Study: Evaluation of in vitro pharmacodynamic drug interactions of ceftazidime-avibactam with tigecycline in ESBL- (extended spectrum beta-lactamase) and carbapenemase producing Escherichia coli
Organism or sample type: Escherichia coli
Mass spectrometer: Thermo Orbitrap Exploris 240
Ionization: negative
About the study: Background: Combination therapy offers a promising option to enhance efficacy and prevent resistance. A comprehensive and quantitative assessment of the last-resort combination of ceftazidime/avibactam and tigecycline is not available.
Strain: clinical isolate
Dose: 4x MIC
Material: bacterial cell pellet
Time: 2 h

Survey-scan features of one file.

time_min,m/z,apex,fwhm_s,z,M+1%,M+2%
0.86,259.1551,4.1e5,7,-,-,-
0.86,229.1810,3.9e5,4,-,-,-
0.86,311.2227,3.4e5,6,-,-,-
0.86,333.1557,3.4e5,5,-,-,-
0.86,317.1968,3.3e5,7,-,-,-
0.86,735.4812,3.2e5,6,-,-,-
0.86,97.0659,3.1e5,7,-,-,-
0.86,257.1395,3.1e5,6,-,-,-
0.86,298.0246,3.0e5,2,-,-,-
0.86,87.0088,2.4e5,4,-,-,-
0.86,275.1499,2.3e5,3,-,-,-
0.86,305.1970,2.1e5,6,-,-,-
0.86,111.0452,2.1e5,4,-,-,-
0.86,151.0766,1.6e5,3,-,-,-
0.87,309.1706,1.8e6,3,1,23,-
0.87,269.1395,9.9e5,3,-,-,-
0.87,76.4999,8.7e5,2,-,-,-
0.87,728.5226,8.0e5,7,-,-,-
0.87,227.1654,7.3e5,3,-,-,-
0.87,169.1235,7.0e5,4,-,-,-
0.87,236.1055,6.1e5,3,-,-,-
0.87,257.2123,5.6e5,4,-,-,-
0.87,229.1446,4.8e5,3,-,-,-
0.87,763.5120,3.8e5,6,-,-,-
0.87,269.1758,2.4e5,6,-,-,-
0.87,134.8662,2.0e5,27,-,-,-
0.87,279.1601,1.0e5,4,-,-,-
0.88,213.1497,1.1e6,3,-,-,-
0.88,155.1079,7.3e5,3,-,-,-
0.88,700.4914,6.3e5,7,1,38,-
0.88,201.1133,4.5e5,2,-,-,-
0.88,199.1340,3.7e5,8,-,-,-
0.88,266.0782,3.7e5,6,-,-,-
0.88,85.0295,3.6e5,5,-,-,-
0.88,241.1446,3.6e5,9,-,-,-
0.88,315.1814,2.7e5,4,-,-,-
0.88,215.1654,2.5e5,3,-,-,-
0.88,285.2071,2.5e5,4,-,-,-
0.88,243.1601,2.1e5,3,-,-,-
0.88,267.0718,1.4e5,4,-,-,-
0.88,221.8006,1.3e5,4,-,-,-
0.88,223.7986,1.1e5,3,-,-,-
0.88,261.1344,1.0e5,4,-,-,-
0.89,242.1763,1.9e6,2,1,13,-
0.89,143.1079,1.6e6,2,-,-,-
0.89,209.1547,1.2e6,3,-,-,-
0.89,275.1402,4.1e5,2,-,-,-
0.89,177.0922,3.6e5,5,-,-,-
0.89,495.2726,3.2e5,2,-,-,-
0.89,277.1227,2.8e5,12,-,-,-
0.89,465.2819,2.6e5,2,-,-,-
0.89,185.1184,2.4e5,6,-,-,-
0.89,191.1079,2.4e5,2,-,-,-
0.89,186.1137,2.3e5,3,-,-,-
0.89,250.1166,2.3e5,2,-,-,-
0.89,420.2428,1.9e5,2,-,-,-
0.89,251.0593,1.7e5,6,-,-,-
0.89,270.2074,1.5e5,2,-,-,-
0.89,658.4452,1.2e5,4,-,-,-
0.89,425.2506,1.1e5,3,-,-,-
0.90,76.4999,1.2e6,6,-,-,-
0.90,634.4449,6.9e5,7,1,49,-
0.90,76.6114,3.7e5,7,-,-,-
0.90,730.5393,2.4e5,10,1,58,-
0.90,675.4795,2.1e5,5,-,-,-
0.90,434.7601,2.0e5,2,-,-,-
0.90,704.4871,1.8e5,4,1,43,-
0.90,712.4911,1.7e5,6,1,50,-
0.90,79.7260,1.4e5,6,-,-,-
0.90,79.5020,1.1e5,7,-,-,-
0.90,870.5247,1.1e5,2,-,-,-
0.90,136.8631,1.1e5,3,-,-,-
0.90,844.5093,9.8e4,5,-,-,-
0.90,78.0572,8.1e4,6,-,-,-
0.91,691.5104,4.9e5,8,-,-,-
0.91,79.6145,3.9e5,6,-,-,-
0.91,729.5261,3.6e5,7,-,-,-
0.91,632.4291,2.9e5,5,1,42,-
0.91,79.3906,2.6e5,7,-,-,-
0.91,676.4920,2.2e5,5,-,-,-
0.91,306.0766,1.8e5,8,-,-,-
0.91,217.0031,1.2e5,6,-,-,-
0.91,73.6092,9.7e4,6,-,-,-
0.91,648.4605,9.1e4,4,-,-,-
0.92,722.5050,2.6e5,6,-,-,-
0.92,191.0198,2.1e5,7,-,-,-
0.92,389.2914,1.2e5,7,-,-,-
0.93,201.0256,3.5e5,9,-,-,-
0.93,271.1663,8.7e4,11,-,-,-
0.94,595.5418,8.2e4,5,-,-,-
0.95,390.1805,1.9e5,6,-,-,-
0.95,392.1776,8.1e4,3,-,-,-
0.96,134.8950,7.9e5,4,-,-,-
0.96,342.2400,2.5e5,8,1,27,-
0.96,354.2037,1.8e5,4,1,17,-
0.96,169.0983,1.4e5,23,-,-,-
0.96,378.2169,1.1e5,8,-,-,-
0.97,313.0995,2.2e5,12,-,-,-
0.97,372.1604,7.8e4,6,-,-,-
0.98,249.1356,4.6e5,6,1,10,-
